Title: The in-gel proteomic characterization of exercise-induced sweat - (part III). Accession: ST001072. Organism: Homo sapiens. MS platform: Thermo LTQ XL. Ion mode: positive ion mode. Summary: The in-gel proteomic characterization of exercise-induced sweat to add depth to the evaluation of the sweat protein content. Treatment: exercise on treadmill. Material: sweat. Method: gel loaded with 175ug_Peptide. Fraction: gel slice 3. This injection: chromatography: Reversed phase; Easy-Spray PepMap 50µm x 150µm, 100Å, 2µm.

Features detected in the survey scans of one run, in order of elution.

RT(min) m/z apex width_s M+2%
43.69 1760.537 1.7e4 85 -
43.69 1774.275 1.6e4 113 -
43.69 1406.637 1.5e4 76 -
43.85 1765.786 2.0e4 75 -
44.01 1689.167 2.2e4 47 -
44.01 1330.411 1.8e4 94 -
44.17 1707.026 1.6e4 37 -
44.17 1747.537 1.1e4 56 -
44.32 1689.768 2.2e4 101 -
44.32 1688.969 2.0e4 37 -
44.32 1708.525 1.5e4 76 -
44.32 1684.970 1.4e4 56 -
44.32 1664.760 1.4e4 56 -
44.32 1942.900 1.1e4 66 -
44.32 1404.638 1.1e4 66 -
44.32 369.197 1.0e4 56 -
44.48 1689.367 1.8e4 93 -
44.48 1558.253 1.6e4 47 -
44.79 1206.292 2.3e4 63 -
44.79 1470.655 2.0e4 55 -
44.79 1832.810 2.0e4 81 -
44.79 1607.718 1.7e4 63 -
44.79 1535.285 1.3e4 63 -
44.79 1622.498 1.0e4 65 -
45.10 1165.779 1.7e4 54 -
45.10 359.029 1.4e4 72 -
45.26 1115.584 2.2e4 117 -
45.26 787.952 1.7e4 62 -
45.40 1264.635 2.1e4 61 -
45.40 543.278 1.7e4 52 -
45.40 1279.065 1.4e4 54 -
45.40 371.230 1.4e4 35 -
45.68 1465.058 2.1e4 90 -
45.68 1116.984 1.6e4 80 -
45.83 498.340 1.3e4 73 -
45.83 1182.277 1.2e4 55 -
45.98 390.188 1.9e4 165 -
45.98 1119.182 1.3e4 46 -
46.28 1298.077 2.0e4 92 -
46.44 1118.782 1.9e4 46 -
46.44 1448.870 1.8e4 46 -
46.44 1297.074 1.7e4 120 -
46.44 1256.592 1.6e4 102 -
46.44 1242.551 1.5e4 102 -
46.44 1650.733 1.5e4 46 -
46.60 1486.344 2.2e4 46 -
46.60 1448.618 2.2e4 56 -
46.60 1883.887 1.8e4 46 -
46.60 1553.035 1.7e4 92 -
46.60 1457.129 1.7e4 65 -
46.60 1169.528 1.6e4 83 -
46.60 1107.777 1.3e4 74 -
46.60 359.029 1.2e4 120 -
46.75 1286.065 2.0e4 83 -
46.75 1571.672 1.8e4 83 -
46.75 1139.345 1.7e4 156 -
46.75 1116.113 1.3e4 119 -
46.75 560.786 9.5e3 74 -
46.75 808.401 8.9e3 93 -
46.90 1431.991 2.0e4 110 -
46.90 1454.137 1.7e4 74 -
46.90 1242.803 1.7e4 65 -
46.90 690.246 1.4e4 186 -
47.05 1343.704 1.8e4 147 -
47.05 1457.380 1.4e4 102 -
47.05 1296.975 1.2e4 130 -
47.05 1378.308 1.1e4 83 -
47.21 1494.398 1.8e4 65 -
47.21 1603.389 1.6e4 46 -
47.21 1651.070 1.5e4 74 -
47.21 1253.062 1.3e4 74 -
47.21 1427.325 1.3e4 83 -
47.21 1429.866 1.2e4 74 -
47.36 1110.781 1.6e4 64 -
47.52 1118.581 1.9e4 101 -
47.52 1402.364 1.7e4 140 -
47.52 1258.668 1.5e4 83 -
47.52 1201.622 1.1e4 37 -
47.52 410.223 1.1e4 74 -
47.83 1180.584 1.3e4 55 -
47.83 1116.612 1.2e4 55 -
47.83 498.340 1.1e4 46 -
47.83 514.342 8.2e3 55 -
47.98 627.427 1.1e4 46 -
47.98 1134.588 1.0e4 64 -
47.98 443.214 9.3e3 55 -
48.13 1243.648 2.0e4 74 -
48.13 1096.834 8.9e3 64 -
48.28 355.071 1.1e4 608 -
48.28 1067.822 1.1e4 74 -
48.44 1201.375 1.6e4 92 -
48.44 1541.404 1.4e4 47 -
48.74 1553.369 2.2e4 38 -
48.74 1457.885 1.7e4 93 -
48.74 1651.071 1.3e4 57 -
48.74 803.294 1.3e4 66 -
48.74 1493.895 1.2e4 105 -
48.74 1537.155 1.1e4 77 -
48.90 1547.702 2.3e4 48 -
48.90 1457.634 2.2e4 121 -
48.90 1425.992 2.2e4 38 -
48.90 1161.029 2.2e4 48 -
48.90 1614.430 2.1e4 75 -
48.90 1325.337 2.1e4 48 -
48.90 1250.264 2.1e4 39 -
48.90 473.284 2.0e4 29 -
48.90 1329.586 1.9e4 85 -
48.90 1209.042 1.9e4 77 -
48.90 1233.801 1.8e4 39 -
48.90 1493.648 1.7e4 93 -
48.90 1241.304 1.7e4 66 -
48.90 1286.147 1.7e4 94 -
48.90 1432.325 1.7e4 66 -
48.90 1269.604 1.7e4 48 -
48.90 1614.181 1.6e4 66 -
48.90 1449.132 1.5e4 57 -
48.90 1323.957 1.5e4 58 -
48.90 1823.947 1.3e4 85 -
48.90 1288.821 1.3e4 67 -
48.90 407.167 1.2e4 178 -
48.90 893.326 1.2e4 67 -
48.90 1820.795 1.1e4 95 -
48.90 1161.898 1.1e4 67 -
48.90 1670.081 1.0e4 161 -
48.90 1256.562 9.3e3 66 -
49.06 1537.408 2.2e4 48 -
49.06 1612.056 2.1e4 29 -
49.06 509.199 2.1e4 39 -
49.06 1281.565 2.0e4 48 -
49.06 1494.355 1.7e4 48 -
49.06 1723.767 1.2e4 66 -
49.06 1452.872 1.0e4 77 -
49.06 495.182 9.4e3 96 -
49.23 359.029 1.1e4 500 -
49.23 1416.098 1.1e4 58 -
49.38 1416.847 1.8e4 58 -
49.38 1447.375 1.3e4 126 -
49.70 1209.293 8.5e3 68 -
49.70 1109.579 7.0e3 59 -
49.86 1417.098 8.0e3 67 -
49.86 1613.932 6.7e3 98 -
50.02 1197.789 5.9e3 98 -
50.19 1629.372 2.1e4 39 -
50.19 1386.090 2.0e4 49 -
50.19 1386.589 1.5e4 39 -
50.19 1750.750 1.2e4 49 -
50.19 1575.354 1.1e4 49 -
50.19 1531.669 7.6e3 108 -
50.19 1751.421 7.6e3 49 -
50.35 1385.838 2.0e4 49 -
50.35 1629.039 1.9e4 49 -
50.35 1628.702 1.5e4 59 -
50.35 1575.021 7.8e3 39 -
50.35 1393.338 7.6e3 49 -
50.68 1224.328 7.3e3 79 -
50.68 1585.316 4.2e3 88 -
51.17 1602.427 2.2e4 49 -
51.17 1283.148 1.9e4 59 -
51.17 1282.546 1.9e4 59 -
51.17 1282.948 1.8e4 59 -
51.17 1282.345 1.4e4 40 -
51.17 1224.728 8.7e3 49 -
51.17 1608.677 8.5e3 49 -
51.17 1490.147 8.4e3 79 -
51.17 1457.883 7.5e3 88 -
51.17 1617.177 6.8e3 79 -
51.17 1288.546 6.7e3 59 -
51.17 1609.175 5.7e3 103 -
51.17 1821.462 5.4e3 59 -
51.33 1609.680 2.0e4 59 -
51.33 1537.410 1.2e4 40 -
51.33 1617.435 8.6e3 88 -
51.33 1537.157 7.9e3 69 -
51.33 1608.926 7.7e3 49 -
51.33 1457.136 6.8e3 49 -
51.33 1288.148 6.8e3 84 -
51.33 1116.383 6.2e3 59 -
51.33 1426.992 5.3e3 69 -
51.33 1453.630 4.1e3 74 -
51.66 1288.946 4.0e3 69 -
51.82 663.007 9.7e3 144 -
51.82 1116.183 4.8e3 149 -
51.99 1443.373 3.8e3 43 -
52.24 1510.641 5.6e3 54 -
52.38 1604.432 7.1e3 58 -
52.38 1648.725 5.4e3 63 -
52.38 1510.387 4.9e3 41 -
52.38 1585.098 2.6e3 54 -
52.55 1569.690 1.4e4 39 -
52.55 1570.023 1.2e4 63 -
52.55 1745.083 1.1e4 41 -
52.55 1389.089 8.8e3 59 -
52.55 1570.360 8.7e3 69 -
52.55 1842.450 8.1e3 101 -
52.55 1648.384 7.0e3 82 -
52.55 1842.784 6.9e3 107 -
52.55 1526.007 5.3e3 50 -
52.55 1575.019 4.8e3 32 -
52.55 1472.655 3.6e3 77 -
52.72 351.176 7.4e3 97 -
